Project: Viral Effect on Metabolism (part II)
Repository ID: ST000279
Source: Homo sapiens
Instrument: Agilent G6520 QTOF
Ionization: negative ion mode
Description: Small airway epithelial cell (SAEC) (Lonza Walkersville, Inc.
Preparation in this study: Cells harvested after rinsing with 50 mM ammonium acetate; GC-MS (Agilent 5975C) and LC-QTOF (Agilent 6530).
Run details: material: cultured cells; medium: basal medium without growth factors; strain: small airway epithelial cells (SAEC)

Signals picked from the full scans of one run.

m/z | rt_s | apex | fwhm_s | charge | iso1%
499.277 | 916 | 1.7e3 | 9 | - | -
217.097 | 916 | 1.6e3 | 14 | - | -
249.022 | 917 | 5.1e3 | 27 | - | -
275.107 | 917 | 2.8e3 | 128 | - | -
203.073 | 917 | 1.8e3 | 11 | - | -
180.993 | 918 | 3.7e3 | 245 | - | -
280.985 | 918 | 3.7e3 | 146 | - | -
188.976 | 918 | 2.9e3 | 9 | - | -
274.058 | 918 | 2.2e3 | 37 | - | -
261.125 | 918 | 2.2e3 | 10 | - | -
194.981 | 920 | 1.9e3 | 7 | - | -
513.274 | 920 | 1.8e3 | 12 | - | -
215.042 | 920 | 1.8e3 | 8 | - | -
345.090 | 920 | 1.6e3 | 13 | - | -
174.960 | 921 | 3.9e3 | 10 | - | -
304.172 | 921 | 2.5e3 | 46 | - | -
144.069 | 921 | 2.4e3 | 10 | - | -
78.961 | 921 | 2.2e3 | 8 | - | -
186.979 | 921 | 1.8e3 | 40 | - | -
128.037 | 922 | 2.6e3 | 10 | - | -
271.080 | 922 | 2.5e3 | 17 | - | -
287.228 | 922 | 2.0e3 | 32 | - | -
338.973 | 923 | 3.7e3 | 28 | - | -
205.065 | 923 | 3.1e3 | 6 | - | -
133.003 | 923 | 2.8e3 | 9 | - | -
391.249 | 923 | 2.7e3 | 87 | - | -
225.072 | 923 | 2.0e3 | 22 | - | -
583.352 | 923 | 2.0e3 | 34 | - | -
96.972 | 923 | 1.8e3 | 10 | - | -
257.050 | 923 | 1.7e3 | 15 | - | -
247.988 | 923 | 1.6e3 | 8 | - | -
218.070 | 924 | 4.0e3 | 8 | - | -
344.020 | 924 | 2.8e3 | 6 | - | -
191.058 | 924 | 2.8e3 | 10 | - | -
192.071 | 924 | 2.2e3 | 103 | - | -
130.053 | 924 | 2.0e3 | 10 | - | -
261.128 | 924 | 1.8e3 | 53 | - | -
311.169 | 924 | 1.7e3 | 22 | - | -
446.266 | 924 | 1.7e3 | 21 | - | -
230.993 | 925 | 3.5e3 | 16 | - | -
194.984 | 925 | 2.6e3 | 11 | - | -
234.051 | 925 | 1.6e3 | 26 | - | -
173.044 | 926 | 3.2e3 | 12 | - | -
271.022 | 926 | 3.1e3 | 23 | - | -
211.061 | 926 | 2.3e3 | 13 | - | -
237.093 | 926 | 1.9e3 | 14 | - | -
325.023 | 926 | 1.7e3 | 14 | - | -
609.359 | 926 | 1.7e3 | 112 | - | -
308.078 | 926 | 1.7e3 | 31 | - | -
288.976 | 927 | 4.3e3 | 22 | - | -
395.123 | 927 | 1.6e3 | 8 | - | -
381.103 | 928 | 2.2e3 | 9 | - | -
423.275 | 928 | 2.1e3 | 45 | - | -
583.348 | 928 | 1.9e3 | 6 | - | -
225.077 | 928 | 1.8e3 | 29 | - | -
129.021 | 929 | 3.4e3 | 9 | - | -
173.081 | 929 | 2.9e3 | 29 | - | -
145.053 | 929 | 2.2e3 | 10 | - | -
210.916 | 930 | 2.9e3 | 70 | - | -
263.039 | 930 | 2.5e3 | 39 | - | -
381.184 | 930 | 2.4e3 | 28 | - | -
635.124 | 930 | 2.2e3 | 9 | - | -
418.252 | 930 | 2.0e3 | 94 | - | -
300.050 | 930 | 1.8e3 | 14 | - | -
187.098 | 932 | 3.9e3 | 14 | - | -
220.987 | 932 | 2.3e3 | 15 | - | -
269.047 | 933 | 1.8e3 | 13 | - | -
397.154 | 933 | 1.8e3 | 14 | - | -
152.047 | 934 | 3.7e3 | 9 | - | -
194.986 | 934 | 3.0e3 | 20 | - | -
367.088 | 934 | 1.9e3 | 11 | - | -
215.038 | 934 | 1.9e3 | 50 | - | -
419.265 | 934 | 1.8e3 | 9 | - | -
236.992 | 935 | 3.2e3 | 12 | - | -
134.975 | 935 | 2.7e3 | 65 | - | -
212.001 | 937 | 2.2e3 | 9 | - | -
190.017 | 938 | 3.2e3 | 13 | - | -
286.102 | 938 | 1.9e3 | 47 | - | -
68.052 | 940 | 2.1e3 | 9 | - | -
288.972 | 941 | 1.6e3 | 10 | - | -
271.027 | 942 | 2.7e3 | 26 | - | -
354.051 | 942 | 2.2e3 | 11 | - | -
511.293 | 942 | 1.7e3 | 28 | - | -
192.988 | 943 | 1.7e3 | 12 | - | -
221.031 | 944 | 3.0e3 | 32 | - | -
199.171 | 944 | 1.8e3 | 90 | - | -
156.953 | 945 | 3.4e3 | 83 | - | -
515.292 | 945 | 1.8e3 | 44 | - | -
289.037 | 946 | 4.4e3 | 20 | - | -
280.990 | 946 | 2.4e3 | 16 | - | -
666.012 | 946 | 2.4e3 | 12 | - | -
78.961 | 946 | 1.9e3 | 14 | - | -
319.044 | 946 | 1.8e3 | 16 | - | -
259.226 | 946 | 1.8e3 | 111 | - | -
302.536 | 947 | 4.7e3 | 12 | - | -
650.038 | 947 | 3.4e3 | 11 | - | -
271.084 | 947 | 2.7e3 | 21 | - | -
171.103 | 947 | 2.4e3 | 80 | - | -
563.070 | 947 | 2.0e3 | 7 | - | -
195.035 | 947 | 1.7e3 | 23 | - | -
644.031 | 948 | 5.2e3 | 11 | 1 | 26
264.042 | 948 | 3.6e3 | 11 | - | -
321.211 | 948 | 2.2e3 | 10 | - | -
287.034 | 948 | 2.0e3 | 18 | - | -
211.065 | 948 | 1.8e3 | 125 | - | -
583.352 | 949 | 1.7e3 | 59 | - | -
525.073 | 949 | 1.6e3 | 7 | - | -
138.982 | 950 | 3.8e3 | 22 | - | -
193.984 | 950 | 2.7e3 | 11 | - | -
384.992 | 950 | 1.8e3 | 11 | - | -
171.066 | 951 | 2.5e3 | 11 | - | -
321.208 | 951 | 2.1e3 | 106 | - | -
363.010 | 952 | 2.3e3 | 9 | - | -
273.243 | 952 | 1.8e3 | 15 | - | -
220.891 | 952 | 1.7e3 | 4 | - | -
237.095 | 952 | 1.6e3 | 21 | - | -
134.920 | 953 | 2.0e3 | 9 | - | -
287.224 | 953 | 1.8e3 | 7 | - | -
460.303 | 953 | 1.6e3 | 22 | - | -
216.924 | 953 | 1.6e3 | 13 | - | -
118.944 | 954 | 4.7e3 | 11 | - | -
609.012 | 954 | 4.4e3 | 11 | - | -
535.037 | 954 | 3.2e3 | 10 | - | -
624.984 | 954 | 3.0e3 | 11 | - | -
522.042 | 954 | 1.9e3 | 12 | - | -
225.074 | 954 | 1.7e3 | 14 | - | -
344.031 | 955 | 1.8e3 | 32 | - | -
282.023 | 956 | 3.1e3 | 11 | - | -
323.034 | 956 | 1.6e3 | 11 | - | -
120.036 | 957 | 3.2e3 | 122 | - | -
517.283 | 957 | 1.9e3 | 129 | - | -
664.116 | 959 | 3.8e3 | 11 | 1 | 27
291.103 | 959 | 1.9e3 | 39 | - | -
286.099 | 959 | 1.7e3 | 13 | - | -
447.062 | 960 | 4.3e3 | 11 | - | -
419.273 | 960 | 1.7e3 | 9 | - | -
487.281 | 961 | 2.0e3 | 20 | - | -
445.289 | 961 | 1.9e3 | 74 | - | -
272.089 | 961 | 1.6e3 | 34 | - | -
463.293 | 962 | 3.0e3 | 44 | - | -
511.289 | 963 | 1.9e3 | 29 | - | -
235.111 | 963 | 1.7e3 | 36 | - | -
287.228 | 965 | 1.9e3 | 20 | - | -
423.325 | 966 | 1.7e3 | 10 | - | -
230.993 | 967 | 2.7e3 | 32 | - | -
220.888 | 967 | 1.9e3 | 36 | - | -
369.041 | 967 | 1.9e3 | 4 | - | -
294.181 | 967 | 1.6e3 | 34 | - | -
390.021 | 968 | 2.2e3 | 11 | - | -
384.011 | 969 | 4.2e3 | 10 | - | -
345.009 | 970 | 2.4e3 | 11 | - | -
134.048 | 970 | 2.1e3 | 11 | - | -
338.064 | 972 | 1.8e3 | 11 | - | -
477.328 | 972 | 1.7e3 | 18 | - | -
227.203 | 973 | 2.7e3 | 160 | - | -
280.984 | 974 | 1.7e3 | 13 | - | -
143.013 | 975 | 3.8e3 | 12 | - | -
122.134 | 975 | 1.8e3 | 18 | - | -
188.004 | 975 | 1.6e3 | 7 | - | -
202.976 | 976 | 5.1e3 | 14 | - | -
226.995 | 976 | 2.4e3 | 12 | - | -
354.039 | 976 | 2.3e3 | 10 | 1 | 31
271.083 | 978 | 2.3e3 | 26 | - | -
242.967 | 978 | 2.0e3 | 10 | - | -
286.102 | 980 | 2.0e3 | 81 | - | -
485.258 | 980 | 1.6e3 | 40 | - | -
271.023 | 982 | 2.2e3 | 5 | - | -
304.170 | 984 | 1.7e3 | 13 | - | -
263.037 | 986 | 2.6e3 | 26 | - | -
230.993 | 986 | 2.4e3 | 49 | - | -
588.075 | 987 | 4.5e3 | 10 | 1 | 23
188.978 | 988 | 2.2e3 | 11 | - | -
397.159 | 989 | 1.8e3 | 40 | - | -
600.378 | 989 | 1.8e3 | 199 | - | -
271.025 | 990 | 2.5e3 | 15 | - | -
499.281 | 990 | 1.6e3 | 17 | - | -
460.308 | 991 | 1.7e3 | 84 | - | -
604.069 | 992 | 4.1e3 | 12 | 1 | 23
280.983 | 992 | 1.9e3 | 9 | - | -
256.897 | 994 | 2.5e3 | 21 | - | -
330.985 | 995 | 1.9e3 | 15 | - | -
216.927 | 996 | 3.1e3 | 15 | - | -
295.002 | 996 | 3.1e3 | 17 | - | -
305.049 | 996 | 2.5e3 | 10 | - | -
327.028 | 997 | 2.0e3 | 21 | - | -
553.254 | 997 | 1.8e3 | 26 | - | -
531.273 | 998 | 3.1e3 | 26 | 1 | 49
118.953 | 998 | 3.0e3 | 19 | - | -
171.104 | 998 | 2.2e3 | 166 | - | -
96.971 | 998 | 2.1e3 | 15 | - | -
198.916 | 998 | 1.7e3 | 14 | - | -
336.893 | 998 | 1.7e3 | 7 | - | -
158.945 | 998 | 1.7e3 | 18 | - | -
291.032 | 999 | 4.0e3 | 19 | - | -
78.961 | 999 | 3.6e3 | 16 | - | -
196.931 | 999 | 2.6e3 | 24 | - | -
549.280 | 999 | 1.8e3 | 18 | - | -
253.218 | 999 | 1.6e3 | 135 | - | -
234.916 | 1000 | 2.9e3 | 17 | - | -
505.266 | 1000 | 2.5e3 | 19 | 1 | 41
